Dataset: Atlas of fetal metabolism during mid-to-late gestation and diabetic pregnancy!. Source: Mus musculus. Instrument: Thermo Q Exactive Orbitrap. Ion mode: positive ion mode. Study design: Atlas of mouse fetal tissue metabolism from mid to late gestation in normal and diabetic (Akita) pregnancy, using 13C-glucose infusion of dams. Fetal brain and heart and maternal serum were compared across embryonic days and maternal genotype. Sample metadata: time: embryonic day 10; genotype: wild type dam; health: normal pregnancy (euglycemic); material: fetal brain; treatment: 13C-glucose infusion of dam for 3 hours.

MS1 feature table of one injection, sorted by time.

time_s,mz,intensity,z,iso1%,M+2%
1023,614.7577,1.7e4,-,-,-
1023,390.8005,1.5e4,-,-,-
1023,492.8200,1.5e4,-,-,-
1023,200.9348,1.4e4,-,-,-
1023,719.7534,1.4e4,-,-,-
1023,514.8016,1.2e4,-,-,-
1023,740.7029,1.2e4,-,-,-
1023,266.9063,1.2e4,-,-,-
1027,144.8804,1.3e5,-,-,-
1027,112.9799,8.1e4,-,-,-
1027,160.8469,7.2e4,-,-,-
1027,160.9083,4.8e4,-,-,-
1027,243.9802,4.4e4,-,-,-
1027,288.0062,3.8e4,-,-,-
1027,277.0943,3.6e4,-,-,-
1027,78.9376,2.9e4,-,-,-
1027,232.0400,2.4e4,-,-,-
1027,144.9413,2.2e4,-,-,-
1027,734.6963,1.6e4,-,-,-
1027,746.7149,1.2e4,-,-,-
1030,89.0690,1.9e4,-,-,-
1034,128.9933,2.0e4,-,-,-
1034,165.0120,1.0e4,-,-,-
1034,290.2682,1.0e4,-,-,-
1034,672.7805,9.6e3,-,-,-
1037,714.7702,9.9e3,-,-,-
1047,118.0501,6.6e3,-,-,-
1051,257.1490,8.8e3,-,-,-
1054,212.1781,2.9e4,-,-,-
1054,118.0909,3.8e3,-,-,-
1058,446.7935,1.0e4,-,-,-
1058,690.7333,8.5e3,-,-,-
1058,812.6714,7.4e3,-,-,-
1058,750.6697,5.9e3,-,-,-
1058,344.8538,5.2e3,-,-,-
1058,444.7705,5.0e3,-,-,-
1062,444.7951,3.2e4,-,-,-
1062,382.7954,2.6e4,-,-,-
1062,198.9226,2.3e4,-,-,-
1062,628.7335,1.8e4,-,-,-
